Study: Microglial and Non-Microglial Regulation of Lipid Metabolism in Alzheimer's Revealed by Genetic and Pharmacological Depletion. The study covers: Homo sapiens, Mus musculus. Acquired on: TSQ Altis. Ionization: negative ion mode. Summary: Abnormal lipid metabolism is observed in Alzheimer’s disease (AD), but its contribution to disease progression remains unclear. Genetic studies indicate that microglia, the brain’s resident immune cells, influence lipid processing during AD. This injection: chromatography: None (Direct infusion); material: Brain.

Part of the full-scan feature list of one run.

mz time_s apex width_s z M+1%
932.5 52 3.9e4 16 - -
971.0 52 3.7e4 9 - -
870.6 53 6.7e4 15 - -
650.1 53 6.3e4 8 - -
897.2 53 6.1e4 4 - -
605.0 53 5.7e4 4 - -
625.6 53 5.2e4 6 - -
757.8 53 4.5e4 8 - -
608.6 54 7.8e4 10 - -
926.1 54 5.7e4 6 - -
624.4 54 5.6e4 10 - -
981.2 54 4.1e4 6 - -
956.3 54 3.2e4 3 - -
994.9 54 2.7e4 6 - -
620.8 55 8.1e4 7 - -
740.2 55 7.8e4 8 - -
618.7 55 7.8e4 15 - -
666.5 55 6.8e4 6 - -
979.8 55 4.3e4 9 - -
760.8 56 1.1e5 3 - -
961.9 57 3.5e4 8 - -
